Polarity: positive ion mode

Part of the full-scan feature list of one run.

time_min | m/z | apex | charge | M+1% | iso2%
4.66 | 102.013 | 1.1e1 | - | - | -
4.67 | 437.996 | 2.0e1 | - | - | -
4.68 | 141.960 | 3.5e1 | - | - | -
4.70 | 351.987 | 2.6e1 | - | - | -
4.71 | 149.030 | 1.3e1 | - | - | -
4.72 | 111.982 | 1.4e1 | - | - | -
4.72 | 423.117 | 1.2e1 | - | - | -
4.73 | 735.899 | 2.4e1 | 2 | 82 | -
4.75 | 186.959 | 3.4e1 | - | - | -
4.76 | 698.727 | 1.6e1 | - | - | -
4.76 | 699.071 | 1.5e1 | - | - | -
4.76 | 115.968 | 1.1e1 | - | - | -
4.77 | 158.005 | 2.7e1 | - | - | -
4.77 | 756.325 | 1.5e1 | - | - | -
4.78 | 437.979 | 1.9e1 | - | - | -
4.79 | 141.963 | 3.1e1 | - | - | -
4.79 | 115.964 | 1.2e1 | - | - | -
4.80 | 578.162 | 2.4e1 | - | - | -
4.80 | 110.015 | 1.2e1 | - | - | -
4.82 | 112.016 | 1.7e1 | - | - | -
4.83 | 463.127 | 3.8e1 | - | - | -
4.83 | 207.066 | 3.3e1 | - | - | -
4.85 | 855.138 | 6.3e1 | - | - | -
4.85 | 375.007 | 4.4e1 | - | - | -
4.85 | 678.089 | 3.6e1 | - | - | -
4.85 | 828.672 | 1.3e1 | - | - | -
4.85 | 102.013 | 1.1e1 | - | - | -
4.85 | 428.068 | 3.3e1 | - | - | -
4.85 | 833.203 | 3.2e1 | - | - | -
4.85 | 812.667 | 2.7e1 | - | - | -
4.86 | 1571.412 | 5.9e1 | - | - | -
4.86 | 165.054 | 4.8e1 | - | - | -
4.86 | 1074.153 | 1.9e1 | - | - | -
4.87 | 1595.347 | 4.7e1 | 1 | 65 | -
4.87 | 763.184 | 2.8e1 | - | - | -
4.87 | 1624.354 | 2.6e1 | 1 | 131 | -
4.87 | 799.674 | 2.2e1 | - | - | -
4.87 | 1481.376 | 1.5e1 | - | - | -
4.87 | 1105.201 | 1.4e1 | - | - | -
4.88 | 1566.347 | 4.1e1 | 1 | 43 | -
4.88 | 785.189 | 3.2e1 | - | - | -
4.88 | 1263.332 | 2.8e1 | - | - | -
4.88 | 783.660 | 2.4e1 | - | - | -
4.88 | 1535.313 | 2.3e1 | - | - | -
4.89 | 1565.319 | 5.2e1 | - | - | -
4.89 | 648.058 | 3.4e1 | - | - | -
4.89 | 625.163 | 2.7e1 | - | - | -
4.90 | 797.662 | 5.2e1 | - | - | -
4.90 | 649.087 | 3.0e1 | - | - | -
4.90 | 1597.317 | 2.5e1 | - | - | -
4.90 | 649.078 | 4.2e1 | - | - | -
4.92 | 261.069 | 1.7e1 | - | - | -
4.92 | 112.013 | 1.4e1 | - | - | -
4.93 | 186.954 | 2.6e1 | - | - | -
4.93 | 465.134 | 1.5e1 | - | - | -
4.93 | 110.018 | 1.4e1 | - | - | -
4.95 | 128.952 | 5.2e1 | - | - | -
4.95 | 225.080 | 1.8e1 | - | - | -
4.96 | 207.065 | 4.7e1 | - | - | -
4.96 | 578.147 | 2.5e1 | - | - | -
4.96 | 111.986 | 2.1e1 | - | - | -
4.97 | 581.149 | 5.4e1 | - | - | -
4.97 | 112.018 | 1.7e1 | - | - | -
4.97 | 110.014 | 1.5e1 | - | - | -
4.98 | 186.958 | 3.7e1 | - | - | -
4.98 | 219.098 | 1.2e1 | - | - | -
4.99 | 495.132 | 4.0e1 | - | - | -
4.99 | 141.960 | 3.9e1 | - | - | -
4.99 | 976.327 | 1.8e1 | - | - | -
5.00 | 624.277 | 2.4e1 | - | - | -
5.00 | 100.511 | 1.2e1 | - | - | -
5.00 | 619.198 | 1.0e1 | - | - | -
5.01 | 700.187 | 3.7e1 | - | - | -
5.01 | 111.982 | 1.9e1 | - | - | -
5.01 | 115.967 | 1.7e1 | - | - | -
5.01 | 130.006 | 1.2e1 | - | - | -
5.02 | 594.266 | 4.3e1 | - | - | -
5.02 | 510.225 | 3.4e1 | - | - | -
5.02 | 546.112 | 2.3e1 | - | - | -
5.02 | 102.015 | 1.2e1 | - | - | -
5.04 | 638.180 | 3.2e1 | - | - | -
5.04 | 437.144 | 2.0e1 | - | - | -
5.04 | 156.972 | 1.1e1 | - | - | -
5.06 | 237.115 | 1.9e1 | - | - | -
5.06 | 102.015 | 1.2e1 | - | - | -
5.07 | 113.963 | 5.2e1 | - | - | -
5.07 | 596.269 | 2.7e1 | - | - | -
5.07 | 169.973 | 1.4e1 | - | - | -
5.07 | 656.200 | 3.6e1 | - | - | -
5.07 | 158.006 | 2.4e1 | - | - | -
5.07 | 341.139 | 2.1e1 | - | - | -
5.07 | 112.018 | 2.0e1 | - | - | -
5.10 | 171.997 | 1.0e1 | - | - | -
5.11 | 447.186 | 5.9e1 | - | - | -
5.11 | 127.044 | 1.8e1 | - | - | -
5.11 | 401.156 | 1.5e1 | - | - | -
5.12 | 113.966 | 5.5e1 | - | - | -
5.12 | 158.002 | 2.8e1 | - | - | -
5.12 | 112.960 | 1.1e1 | - | - | -
5.14 | 317.033 | 5.3e1 | - | - | -
5.14 | 569.176 | 3.4e1 | - | - | -
5.14 | 191.139 | 3.1e1 | - | - | -
5.14 | 331.076 | 1.2e1 | - | - | -
5.15 | 787.217 | 4.9e1 | - | - | -
5.16 | 787.199 | 5.2e1 | - | - | -
5.16 | 594.263 | 3.6e1 | - | - | -
5.17 | 393.201 | 5.9e1 | - | - | -
5.18 | 156.971 | 1.2e1 | - | - | -
5.18 | 130.967 | 5.9e1 | - | - | -
5.18 | 128.956 | 4.8e1 | - | - | -
5.18 | 771.717 | 1.8e1 | - | - | -
5.18 | 102.013 | 1.7e1 | - | - | -
5.19 | 655.188 | 3.4e1 | - | - | -
5.19 | 800.163 | 3.2e1 | - | - | -
5.19 | 110.017 | 1.6e1 | - | - | -
5.20 | 477.283 | 5.1e1 | - | - | -
5.20 | 186.959 | 3.8e1 | - | - | -
5.20 | 111.982 | 1.6e1 | - | - | -
5.21 | 141.965 | 3.7e1 | - | - | -
5.21 | 145.933 | 1.4e1 | - | - | -
5.22 | 433.115 | 6.2e1 | - | - | -
5.22 | 393.188 | 3.5e1 | - | - | -
5.23 | 357.134 | 3.5e1 | - | - | -
5.23 | 409.175 | 1.4e1 | - | - | -
5.24 | 741.194 | 4.2e1 | - | - | -
5.25 | 111.019 | 4.6e1 | - | - | -
5.25 | 401.155 | 3.0e1 | - | - | -
5.26 | 105.034 | 3.5e1 | - | - | -
5.28 | 102.016 | 1.8e1 | - | - | -
5.29 | 149.022 | 3.5e1 | - | - | -
5.30 | 1530.293 | 5.7e1 | 1 | 85 | 71
5.30 | 541.114 | 1.4e1 | - | - | -
5.31 | 757.196 | 4.2e1 | - | - | -
5.31 | 1017.248 | 2.8e1 | - | - | -
5.31 | 509.124 | 2.6e1 | - | - | -
5.31 | 1007.221 | 1.7e1 | - | - | -
5.31 | 713.242 | 1.7e1 | - | - | -
5.32 | 522.242 | 5.9e1 | - | - | -
5.32 | 1009.193 | 3.5e1 | - | - | -
5.32 | 115.966 | 1.3e1 | - | - | -
5.33 | 948.467 | 3.1e1 | - | - | -
5.33 | 1035.315 | 1.2e1 | - | - | -
5.35 | 141.960 | 4.5e1 | - | - | -
5.35 | 1187.796 | 1.3e1 | - | - | -
5.36 | 209.155 | 4.1e1 | - | - | -
5.36 | 351.072 | 3.3e1 | - | - | -
5.36 | 266.060 | 3.0e1 | - | - | -
5.36 | 100.511 | 1.1e1 | - | - | -
5.37 | 267.063 | 2.8e1 | - | - | -
5.37 | 159.964 | 1.3e1 | - | - | -
5.38 | 223.138 | 3.7e1 | - | - | -
5.38 | 115.963 | 1.6e1 | - | - | -
5.39 | 890.571 | 6.3e1 | 2 | 62 | -
5.39 | 890.819 | 5.3e1 | - | - | -
5.40 | 815.218 | 1.7e1 | - | - | -
5.40 | 110.021 | 1.6e1 | - | - | -
5.40 | 835.261 | 5.6e1 | - | - | -
5.41 | 128.954 | 5.6e1 | - | - | -
5.41 | 158.000 | 2.0e1 | - | - | -
5.41 | 772.222 | 1.3e1 | - | - | -
5.42 | 154.996 | 1.5e1 | - | - | -
5.42 | 117.931 | 1.3e1 | - | - | -
5.43 | 890.319 | 5.6e1 | - | - | -
5.43 | 128.950 | 5.1e1 | - | - | -
5.43 | 520.217 | 2.2e1 | - | - | -
5.43 | 347.077 | 2.0e1 | - | - | -
5.43 | 355.113 | 1.8e1 | - | - | -
5.44 | 112.017 | 2.3e1 | - | - | -
5.44 | 145.933 | 1.1e1 | - | - | -
5.45 | 141.964 | 4.5e1 | - | - | -
5.45 | 890.068 | 2.9e1 | - | - | -
5.45 | 741.190 | 1.6e1 | - | - | -
5.45 | 139.996 | 1.2e1 | - | - | -
5.45 | 159.966 | 1.1e1 | - | - | -
5.45 | 186.957 | 3.6e1 | - | - | -
5.45 | 1187.099 | 1.7e1 | - | - | -
5.51 | 171.997 | 1.1e1 | - | - | -
5.53 | 495.143 | 5.5e1 | - | - | -
5.53 | 771.214 | 4.5e1 | - | - | -
5.53 | 963.269 | 3.0e1 | 1 | 50 | -
5.53 | 102.015 | 1.4e1 | - | - | -
5.54 | 714.203 | 4.2e1 | - | - | -
5.54 | 141.958 | 3.6e1 | - | - | -
5.54 | 742.107 | 1.3e1 | - | - | -
5.54 | 1186.799 | 1.2e1 | - | - | -
5.55 | 711.180 | 2.0e1 | - | - | -
5.55 | 492.113 | 1.7e1 | - | - | -
5.55 | 130.009 | 1.7e1 | - | - | -
5.55 | 641.178 | 1.6e1 | - | - | -
5.55 | 112.965 | 1.5e1 | - | - | -
5.56 | 111.985 | 2.2e1 | - | - | -
5.56 | 890.063 | 2.1e1 | 2 | 159 | -
5.56 | 715.191 | 3.0e1 | 1 | 53 | -
5.56 | 890.820 | 2.9e1 | - | - | -
5.57 | 835.269 | 6.0e1 | - | - | -
5.58 | 100.506 | 1.3e1 | - | - | -
5.59 | 595.296 | 5.3e1 | - | - | -
5.59 | 317.248 | 3.0e1 | - | - | -
5.62 | 891.326 | 1.6e1 | - | - | -
5.62 | 145.929 | 1.3e1 | - | - | -
5.62 | 100.509 | 1.3e1 | - | - | -
5.63 | 890.338 | 1.8e1 | - | - | -
5.64 | 468.235 | 3.8e1 | - | - | -
5.65 | 661.196 | 4.7e1 | - | - | -
5.65 | 491.114 | 2.9e1 | - | - | -
5.66 | 720.210 | 6.0e1 | 1 | 31 | -
5.66 | 128.952 | 5.9e1 | - | - | -
5.66 | 110.018 | 1.9e1 | - | - | -
5.67 | 102.017 | 1.6e1 | - | - | -
5.67 | 115.967 | 1.4e1 | - | - | -
5.68 | 182.962 | 1.1e1 | - | - | -
5.70 | 130.009 | 1.7e1 | - | - | -
5.71 | 890.836 | 2.3e1 | - | - | -
5.72 | 739.187 | 4.6e1 | - | - | -
5.72 | 141.960 | 3.7e1 | - | - | -
5.72 | 171.998 | 1.6e1 | - | - | -
5.73 | 112.015 | 2.2e1 | - | - | -
5.73 | 671.176 | 1.6e1 | - | - | -
5.73 | 774.265 | 1.9e1 | - | - | -
5.74 | 186.961 | 3.5e1 | - | - | -
5.74 | 890.575 | 1.9e1 | 2 | 87 | -
5.75 | 772.220 | 4.3e1 | - | - | -
5.75 | 111.985 | 2.0e1 | - | - | -
5.75 | 891.314 | 1.3e1 | - | - | -
5.75 | 492.120 | 1.2e1 | - | - | -
5.77 | 456.246 | 1.9e1 | - | - | -
5.79 | 111.980 | 1.8e1 | - | - | -
5.81 | 331.082 | 6.0e1 | - | - | -
5.81 | 595.288 | 2.2e1 | - | - | -
5.81 | 890.332 | 2.0e1 | - | - | -
5.82 | 171.996 | 1.6e1 | - | - | -
5.83 | 925.118 | 3.7e1 | - | - | -
5.83 | 100.509 | 1.6e1 | - | - | -
5.84 | 890.552 | 1.3e1 | - | - | -
5.85 | 219.106 | 3.2e1 | - | - | -
5.85 | 1125.221 | 1.8e1 | - | - | -
5.85 | 159.967 | 1.5e1 | - | - | -
5.87 | 141.961 | 5.2e1 | - | - | -
5.87 | 115.965 | 1.6e1 | - | - | -
5.88 | 112.014 | 1.9e1 | - | - | -
5.88 | 941.277 | 1.2e1 | - | - | -
5.89 | 158.002 | 2.1e1 | - | - | -
5.89 | 890.285 | 1.6e1 | - | - | -
5.89 | 169.983 | 1.3e1 | - | - | -
5.91 | 982.962 | 4.4e1 | - | - | -
5.91 | 1310.192 | 3.3e1 | - | - | -
5.91 | 831.206 | 1.9e1 | - | - | -
5.92 | 329.980 | 6.1e1 | - | - | -
5.92 | 775.199 | 3.4e1 | - | - | -
5.93 | 139.038 | 4.9e1 | - | - | -
5.94 | 690.218 | 1.5e1 | - | - | -
5.95 | 156.966 | 1.2e1 | - | - | -
5.95 | 717.193 | 1.7e1 | - | - | -
5.97 | 159.965 | 1.1e1 | - | - | -
5.98 | 128.954 | 5.4e1 | - | - | -
5.98 | 110.015 | 1.3e1 | - | - | -
5.99 | 687.196 | 3.6e1 | - | - | -
5.99 | 186.954 | 3.6e1 | - | - | -
6.00 | 982.996 | 2.2e1 | - | - | -
6.00 | 112.960 | 1.2e1 | - | - | -
6.00 | 745.208 | 3.3e1 | - | - | -
6.00 | 158.004 | 3.0e1 | - | - | -
6.01 | 102.012 | 1.5e1 | - | - | -
6.04 | 112.017 | 2.5e1 | - | - | -
6.04 | 110.020 | 1.5e1 | - | - | -
6.04 | 1123.321 | 1.5e1 | - | - | -
6.04 | 139.989 | 1.3e1 | - | - | -
6.05 | 433.243 | 1.1e1 | - | - | -
6.05 | 469.111 | 5.8e1 | - | - | -
6.05 | 700.194 | 4.5e1 | 1 | 50 | -
6.05 | 258.890 | 1.1e1 | - | - | -
6.06 | 631.158 | 5.7e1 | - | - | -
6.06 | 128.951 | 5.3e1 | - | - | -
6.08 | 1048.307 | 2.2e1 | - | - | -
6.09 | 681.172 | 1.5e1 | - | - | -
6.11 | 115.962 | 1.4e1 | - | - | -
6.11 | 671.186 | 4.4e1 | - | - | -
6.11 | 762.198 | 1.2e1 | - | - | -
6.14 | 1463.782 | 1.1e1 | - | - | -
6.15 | 110.021 | 1.9e1 | - | - | -
6.16 | 111.985 | 2.0e1 | - | - | -
6.17 | 100.508 | 1.5e1 | - | - | -
6.19 | 111.520 | 1.1e1 | - | - | -
6.20 | 139.986 | 1.1e1 | - | - | -
6.22 | 477.137 | 1.1e1 | - | - | -
6.22 | 110.019 | 2.1e1 | - | - | -
6.22 | 171.990 | 1.2e1 | - | - | -
6.23 | 343.308 | 1.9e1 | - | - | -
6.24 | 659.195 | 3.8e1 | - | - | -
6.26 | 112.015 | 2.9e1 | - | - | -
6.26 | 111.982 | 2.0e1 | - | - | -
6.26 | 171.995 | 1.6e1 | - | - | -
6.28 | 130.007 | 2.0e1 | - | - | -
6.30 | 186.960 | 4.3e1 | - | - | -
6.32 | 431.132 | 5.0e1 | - | - | -
6.32 | 482.313 | 3.3e1 | - | - | -
6.33 | 301.254 | 5.0e1 | - | - | -
6.33 | 399.194 | 4.9e1 | - | - | -
6.33 | 161.132 | 4.3e1 | - | - | -
6.37 | 457.109 | 3.3e1 | - | - | -
6.37 | 112.960 | 1.5e1 | - | - | -
6.38 | 442.262 | 4.7e1 | - | - | -
6.39 | 575.197 | 1.5e1 | - | - | -
6.40 | 549.287 | 1.1e1 | - | - | -
6.41 | 281.226 | 3.8e1 | - | - | -
6.41 | 111.984 | 2.9e1 | - | - | -
6.42 | 255.212 | 5.5e1 | - | - | -
6.44 | 128.954 | 5.8e1 | - | - | -
6.44 | 102.013 | 1.8e1 | - | - | -
6.44 | 169.976 | 1.6e1 | - | - | -
6.45 | 195.135 | 1.4e1 | - | - | -
6.45 | 241.883 | 1.3e1 | - | - | -
6.49 | 128.951 | 5.2e1 | - | - | -
6.49 | 159.969 | 1.8e1 | - | - | -
6.49 | 143.963 | 1.3e1 | - | - | -
6.54 | 186.960 | 3.8e1 | - | - | -
6.54 | 139.985 | 1.3e1 | - | - | -
6.57 | 143.040 | 1.1e1 | - | - | -
6.58 | 258.886 | 1.3e1 | - | - | -
6.62 | 567.316 | 4.2e1 | - | - | -
6.63 | 301.256 | 2.9e1 | - | - | -
6.64 | 800.297 | 3.8e1 | - | - | -
6.64 | 301.251 | 2.4e1 | - | - | -
6.66 | 114.970 | 1.4e1 | - | - | -
6.66 | 169.976 | 1.6e1 | - | - | -
6.69 | 143.962 | 1.7e1 | - | - | -
6.70 | 171.997 | 2.0e1 | - | - | -
6.73 | 169.983 | 2.0e1 | - | - | -
6.76 | 159.116 | 1.2e1 | - | - | -
6.77 | 114.974 | 1.4e1 | - | - | -
6.77 | 974.353 | 1.4e1 | - | - | -
6.78 | 169.981 | 1.6e1 | - | - | -
6.79 | 145.933 | 1.5e1 | - | - | -
6.80 | 171.995 | 1.9e1 | - | - | -
6.80 | 159.970 | 1.7e1 | - | - | -
6.81 | 141.963 | 4.5e1 | - | - | -
6.85 | 186.961 | 4.2e1 | - | - | -
6.86 | 171.989 | 1.7e1 | - | - | -
6.87 | 100.509 | 1.7e1 | - | - | -
6.88 | 139.991 | 1.4e1 | - | - | -
6.88 | 159.963 | 1.1e1 | - | - | -
6.88 | 111.516 | 1.1e1 | - | - | -
6.88 | 143.963 | 1.2e1 | - | - | -
6.89 | 182.979 | 1.4e1 | - | - | -
6.93 | 1461.753 | 1.5e1 | - | - | -
6.93 | 115.967 | 1.8e1 | - | - | -
6.93 | 114.967 | 1.5e1 | - | - | -
6.99 | 186.957 | 4.7e1 | - | - | -
7.01 | 557.159 | 3.3e1 | - | - | -
7.01 | 631.155 | 1.8e1 | - | - | -
7.03 | 158.003 | 3.2e1 | - | - | -
7.03 | 1461.584 | 1.8e1 | - | - | -
7.04 | 111.985 | 2.7e1 | - | - | -
7.06 | 169.974 | 1.3e1 | - | - | -
7.07 | 241.883 | 1.2e1 | - | - | -
7.08 | 130.008 | 1.7e1 | - | - | -
7.08 | 159.967 | 1.6e1 | - | - | -
7.08 | 111.520 | 1.2e1 | - | - | -
7.08 | 102.012 | 1.1e1 | - | - | -
7.10 | 184.982 | 1.2e1 | - | - | -
7.12 | 112.014 | 2.8e1 | - | - | -
7.13 | 158.003 | 2.6e1 | - | - | -
7.15 | 117.957 | 1.2e1 | - | - | -
7.15 | 257.186 | 5.5e1 | - | - | -
7.15 | 346.253 | 4.2e1 | - | - | -
7.15 | 717.357 | 4.1e1 | - | - | -
7.15 | 692.354 | 3.4e1 | 1 | 71 | -
7.15 | 387.148 | 3.4e1 | - | - | -
7.15 | 386.150 | 2.0e1 | - | - | -
7.15 | 764.276 | 1.8e1 | - | - | -
7.15 | 171.106 | 1.8e1 | - | - | -
7.15 | 813.296 | 1.5e1 | - | - | -
7.16 | 374.288 | 5.9e1 | - | - | -
7.16 | 235.173 | 5.2e1 | - | - | -
7.16 | 487.337 | 5.2e1 | 1 | 35 | -
7.16 | 621.433 | 4.2e1 | - | - | -
7.16 | 1092.491 | 3.6e1 | - | - | -
7.16 | 133.101 | 3.5e1 | - | - | -
7.16 | 362.137 | 2.3e1 | - | - | -
7.16 | 1063.541 | 1.2e1 | - | - | -
7.17 | 307.089 | 6.0e1 | - | - | -
7.17 | 708.369 | 5.9e1 | - | - | -
7.17 | 311.223 | 5.8e1 | - | - | -
7.17 | 603.420 | 4.6e1 | - | - | -
7.17 | 1092.514 | 3.9e1 | - | - | -
7.17 | 680.430 | 3.6e1 | - | - | -
7.17 | 265.217 | 1.9e1 | - | - | -
7.18 | 159.117 | 6.2e1 | - | - | -
7.18 | 177.128 | 5.5e1 | - | - | -
7.18 | 235.168 | 5.2e1 | - | - | -
7.18 | 167.144 | 2.7e1 | - | - | -
7.18 | 382.148 | 2.1e1 | - | - | -
7.18 | 107.088 | 1.6e1 | - | - | -
7.18 | 469.342 | 1.4e1 | - | - | -
7.18 | 121.098 | 1.1e1 | - | - | -
7.19 | 267.067 | 4.5e1 | - | - | -
7.20 | 557.165 | 4.2e1 | - | - | -
7.22 | 159.963 | 1.7e1 | - | - | -
7.24 | 110.020 | 2.5e1 | - | - | -
7.24 | 661.273 | 2.0e1 | - | - | -
